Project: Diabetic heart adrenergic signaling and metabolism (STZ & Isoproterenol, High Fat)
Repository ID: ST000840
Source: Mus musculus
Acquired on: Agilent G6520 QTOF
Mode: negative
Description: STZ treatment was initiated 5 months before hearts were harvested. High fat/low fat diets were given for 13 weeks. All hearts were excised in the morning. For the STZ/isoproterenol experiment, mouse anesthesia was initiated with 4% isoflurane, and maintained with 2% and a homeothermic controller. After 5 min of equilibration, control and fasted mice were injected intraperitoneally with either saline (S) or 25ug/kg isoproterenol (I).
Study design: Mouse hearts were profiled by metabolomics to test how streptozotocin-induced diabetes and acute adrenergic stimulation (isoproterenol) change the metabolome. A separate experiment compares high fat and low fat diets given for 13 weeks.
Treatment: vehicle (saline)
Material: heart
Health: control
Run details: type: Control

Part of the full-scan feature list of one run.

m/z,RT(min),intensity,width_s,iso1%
196.914,13.59,9.9e2,14,-
489.256,13.59,8.5e2,27,-
862.491,13.64,9.6e2,9,-
198.892,13.64,9.4e2,16,-
366.745,13.64,8.1e2,16,-
834.502,13.65,3.3e3,152,-
487.264,13.65,1.3e3,27,-
188.894,13.65,1.2e3,16,-
280.225,13.67,1.2e3,16,-
352.767,13.67,9.8e2,16,-
327.218,13.67,8.7e2,58,-
176.036,13.67,8.6e2,28,-
862.475,13.67,8.5e2,14,-
230.835,13.70,1.1e3,13,-
333.046,13.73,2.3e3,9,-
154.912,13.75,4.2e3,12,-
342.811,13.75,1.0e3,11,-
828.968,13.77,1.1e3,14,-
204.964,13.77,8.6e2,8,-
196.909,13.77,8.5e2,6,-
304.765,13.77,8.0e2,14,-
156.908,13.78,1.0e3,6,-
154.935,13.80,2.6e3,10,12
72.965,13.80,1.4e3,89,-
275.939,13.87,8.7e2,7,-
243.908,13.88,4.3e3,9,-
225.942,13.88,4.0e3,10,-
291.911,13.88,2.4e3,9,-
245.905,13.88,2.3e3,8,-
307.886,13.88,2.1e3,8,-
267.949,13.88,1.9e3,9,-
347.877,13.88,9.3e2,4,-
227.936,13.90,3.5e3,9,-
189.979,13.90,2.1e3,9,-
229.932,13.90,1.3e3,8,-
205.953,13.90,1.3e3,9,-
364.946,13.90,1.1e3,8,-
533.934,13.90,1.1e3,4,-
191.975,13.90,9.2e2,8,-
71.010,13.92,4.3e3,10,-
324.992,13.92,4.2e3,7,15
209.968,13.92,2.5e3,9,-
346.975,13.92,2.5e3,8,-
380.923,13.92,1.5e3,9,-
342.965,13.92,1.4e3,6,-
211.963,13.92,1.1e3,8,-
379.917,13.92,8.5e2,10,-
309.020,13.92,8.4e2,7,-
458.028,13.92,8.3e2,6,-
88.035,13.93,4.4e3,9,-
495.982,13.93,1.2e3,6,-
965.591,13.93,8.6e2,12,83
862.519,13.93,8.2e2,14,-
525.972,13.95,2.1e3,6,-
509.997,13.95,1.4e3,7,-
251.978,13.95,1.3e3,3,-
488.014,13.95,9.7e2,7,-
360.987,13.97,3.3e3,9,15
323.034,13.97,1.5e3,8,-
547.955,13.97,1.4e3,6,-
603.939,13.97,1.2e3,63,-
531.975,13.97,9.2e2,7,-
524.010,13.98,1.9e3,8,-
583.948,13.98,9.1e2,8,-
539.987,14.00,2.1e3,9,-
561.969,14.00,1.8e3,7,21
545.994,14.00,1.3e3,8,-
599.927,14.02,1.2e3,4,-
253.205,14.02,8.3e2,11,-
203.994,14.03,4.3e3,12,-
979.609,14.03,1.3e3,11,-
147.152,14.03,8.9e2,11,-
337.049,14.05,3.9e3,9,20
219.968,14.05,3.8e3,12,-
575.981,14.05,3.5e3,8,19
591.954,14.05,2.6e3,8,-
613.936,14.05,2.0e3,9,24
553.998,14.05,2.0e3,8,-
221.965,14.05,1.7e3,13,-
466.905,14.05,1.1e3,9,-
593.953,14.05,1.0e3,8,-
560.007,14.07,2.3e3,9,19
597.961,14.07,1.8e3,9,-
205.991,14.07,1.7e3,14,-
265.993,14.07,1.7e3,11,-
243.947,14.07,1.6e3,8,-
538.024,14.07,1.1e3,7,29
629.908,14.07,9.5e2,10,-
239.957,14.08,4.3e3,14,-
223.983,14.08,3.7e3,15,-
464.909,14.08,1.7e3,12,-
448.937,14.08,1.1e3,8,-
480.882,14.08,1.0e3,10,-
313.889,14.08,8.2e2,10,-
281.966,14.10,2.2e3,13,-
321.901,14.10,2.2e3,16,-
134.887,14.10,1.8e3,25,-
225.976,14.10,1.3e3,7,-
448.933,14.10,1.1e3,10,-
289.952,14.10,1.0e3,6,-
208.011,14.10,9.4e2,12,-
482.880,14.10,9.2e2,12,-
259.920,14.12,2.3e3,15,-
297.916,14.12,1.2e3,11,-
828.961,14.12,1.1e3,113,-
361.892,14.12,8.9e2,11,-
305.927,14.13,2.5e3,16,-
297.914,14.13,1.0e3,11,-
315.882,14.13,8.5e2,15,-
379.859,14.17,1.0e3,9,-
238.852,14.23,1.7e3,33,-
154.908,14.25,4.2e3,29,-
154.936,14.25,2.9e3,30,11
294.809,14.27,1.4e3,43,-
278.837,14.27,1.2e3,38,-
160.053,14.27,1.1e3,9,-
441.117,14.28,2.3e3,92,-
280.225,14.28,1.2e3,58,-
108.896,14.30,1.7e3,47,-
276.842,14.30,1.7e3,28,-
110.893,14.30,1.4e3,39,-
292.816,14.30,1.0e3,39,-
156.907,14.31,1.1e3,15,-
196.913,14.33,8.8e2,11,-
310.786,14.33,8.1e2,15,-
342.811,14.35,9.6e2,55,-
509.067,14.35,8.5e2,10,-
525.043,14.36,2.7e3,9,15
358.786,14.36,9.8e2,41,-
513.274,14.36,8.6e2,26,-
447.256,14.36,8.3e2,24,-
487.082,14.38,4.0e3,10,18
523.058,14.38,1.7e3,12,-
577.990,14.38,1.6e3,11,29
443.115,14.38,1.1e3,82,-
489.262,14.38,1.1e3,8,-
662.079,14.41,1.2e3,10,22
256.225,14.41,1.0e3,60,-
562.018,14.41,8.5e2,11,-
145.050,14.43,1.0e3,58,-
938.973,14.43,8.3e2,89,-
180.943,14.45,8.4e2,33,-
204.903,14.48,2.7e3,89,-
260.871,14.48,9.7e2,20,-
222.877,14.51,1.1e3,37,-
381.077,14.51,1.1e3,18,-
582.171,14.55,1.3e3,8,27
253.039,14.55,1.2e3,10,-
423.087,14.55,9.8e2,10,-
288.108,14.56,8.1e2,9,-
249.018,14.58,8.2e2,5,-
154.923,14.60,2.9e3,5,-
60.990,14.61,1.7e3,69,-
345.079,14.61,1.0e3,28,-
345.075,14.65,9.3e2,31,-
154.907,14.68,2.9e3,11,-
247.031,14.76,1.4e3,45,-
180.944,14.78,8.2e2,29,-
248.962,14.80,1.2e3,105,-
442.119,14.81,8.4e2,33,-
112.045,14.83,1.0e3,31,-
278.838,14.90,8.9e2,12,-
245.075,14.93,4.2e3,11,22
399.016,14.93,2.0e3,12,-
247.034,14.93,1.3e3,15,-
345.073,14.93,1.2e3,15,-
515.265,14.95,9.7e2,42,-
513.276,14.95,8.0e2,32,-
154.937,14.98,2.9e3,7,-
383.041,14.98,9.2e2,13,-
154.907,14.99,2.6e3,7,-
276.980,15.04,2.1e3,5,-
72.965,15.04,1.5e3,9,-
261.006,15.04,1.0e3,7,-
154.928,15.06,3.3e3,13,-
489.257,15.06,1.4e3,22,38
503.254,15.08,9.2e2,29,-
449.270,15.09,8.2e2,19,-
260.867,15.09,8.1e2,11,-
258.025,15.18,8.7e2,7,-
286.901,15.19,1.1e3,16,-
345.079,15.21,1.0e3,15,-
280.224,15.23,1.3e3,52,-
256.224,15.24,9.8e2,30,-
501.245,15.24,8.5e2,72,-
180.942,15.29,8.1e2,17,-
272.045,15.31,1.6e3,9,-
249.023,15.31,1.1e3,48,-
327.058,15.33,1.2e3,8,-
271.091,15.33,9.3e2,18,-
311.083,15.33,9.2e2,11,-
515.269,15.34,9.5e2,16,35
345.074,15.36,1.4e3,16,-
489.258,15.36,1.3e3,16,-
176.037,15.36,8.7e2,55,-
470.240,15.38,1.3e3,78,-
482.991,15.39,2.4e3,11,-
467.018,15.39,1.7e3,12,-
388.116,15.39,1.1e3,18,-
387.102,15.41,2.7e3,12,-
